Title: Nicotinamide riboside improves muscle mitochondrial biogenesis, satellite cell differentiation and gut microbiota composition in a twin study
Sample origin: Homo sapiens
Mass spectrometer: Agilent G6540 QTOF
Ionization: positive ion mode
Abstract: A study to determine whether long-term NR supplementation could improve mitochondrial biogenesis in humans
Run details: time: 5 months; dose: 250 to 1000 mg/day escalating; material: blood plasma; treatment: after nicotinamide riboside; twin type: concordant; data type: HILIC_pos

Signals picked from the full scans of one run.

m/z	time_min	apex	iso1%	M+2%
123.055	4.32	5.3e2	-	-
111.092	4.32	4.9e2	-	-
150.114	4.32	4.7e2	-	-
585.477	4.32	4.2e2	-	-
454.377	4.32	4.1e2	-	-
337.143	4.33	1.7e3	24	-
188.128	4.33	1.6e3	-	-
384.346	4.33	1.3e3	33	-
129.102	4.33	1.0e3	-	-
105.954	4.33	1.0e3	-	-
428.336	4.33	8.6e2	-	-
193.143	4.33	7.9e2	-	-
435.178	4.33	4.7e2	-	-
392.290	4.33	4.6e2	-	-
154.084	4.33	4.5e2	-	-
122.095	4.33	4.3e2	-	-
281.113	4.34	6.7e2	-	-
133.085	4.34	5.1e2	-	-
228.196	4.35	2.0e3	-	-
142.065	4.35	1.1e3	-	-
175.108	4.35	6.3e2	-	-
378.325	4.35	6.2e2	-	-
295.211	4.35	4.5e2	-	-
132.081	4.36	2.4e3	-	-
118.065	4.36	2.0e3	-	-
249.061	4.36	1.9e3	-	-
143.072	4.36	1.8e3	-	-
130.065	4.36	1.5e3	-	-
265.035	4.36	1.4e3	-	-
409.187	4.36	1.4e3	36	-
375.097	4.36	1.3e3	-	-
227.079	4.36	1.3e3	-	-
170.059	4.36	1.1e3	-	-
249.135	4.36	9.0e2	-	-
446.135	4.36	6.6e2	-	-
131.071	4.36	4.8e2	-	-
541.232	4.36	4.5e2	-	-
185.163	4.36	3.7e2	-	-
601.471	4.36	3.7e2	-	-
375.099	4.37	1.6e3	-	-
192.066	4.37	1.4e3	-	-
117.057	4.37	9.9e2	-	-
168.123	4.37	9.8e2	-	-
115.055	4.37	9.2e2	-	-
202.119	4.37	8.3e2	-	-
402.099	4.37	6.9e2	-	-
196.024	4.37	5.9e2	-	-
453.344	4.37	5.6e2	-	-
867.545	4.37	5.3e2	-	-
473.134	4.37	5.2e2	-	-
170.129	4.37	5.2e2	-	-
184.144	4.37	4.7e2	-	-
177.132	4.37	4.7e2	-	-
181.170	4.37	4.1e2	-	-
115.087	4.38	1.3e3	-	-
432.121	4.38	8.5e2	-	-
359.124	4.38	8.2e2	-	-
136.074	4.38	7.0e2	-	-
157.133	4.38	6.9e2	-	-
672.525	4.38	4.3e2	-	-
141.102	4.38	3.7e2	-	-
223.154	4.39	8.9e2	-	-
142.097	4.39	8.6e2	-	-
59.060	4.39	6.0e2	-	-
365.342	4.39	4.4e2	-	-
103.955	4.40	1.9e3	-	-
381.341	4.40	6.1e2	-	-
392.288	4.40	5.2e2	-	-
89.060	4.40	5.0e2	-	-
212.173	4.40	4.8e2	-	-
225.133	4.41	3.7e2	-	-
308.295	4.42	1.1e3	-	-
309.232	4.42	3.8e2	-	-
276.195	4.43	5.3e2	-	-
282.279	4.43	5.2e2	-	-
179.127	4.43	4.7e2	-	-
195.185	4.43	4.4e2	-	-
190.107	4.44	7.0e2	-	-
243.288	4.44	6.7e2	-	-
288.227	4.44	4.0e2	-	-
196.145	4.44	4.0e2	-	-
251.151	4.45	3.8e2	-	-
227.175	4.46	7.7e2	-	-
199.126	4.46	6.1e2	-	-
565.567	4.47	5.9e2	-	-
185.166	4.47	5.7e2	-	-
358.093	4.47	3.8e2	-	-
239.150	4.48	9.4e2	-	-
225.124	4.48	8.7e2	-	-
109.076	4.48	7.3e2	-	-
644.488	4.48	3.8e2	-	-
663.453	4.49	1.4e3	-	-
202.118	4.49	6.8e2	-	-
243.137	4.49	4.8e2	-	-
151.096	4.51	2.2e3	-	-
339.345	4.51	1.1e3	-	-
212.147	4.51	9.5e2	-	-
155.118	4.51	5.2e2	-	-
708.496	4.51	5.1e2	-	-
227.173	4.52	1.1e3	-	-
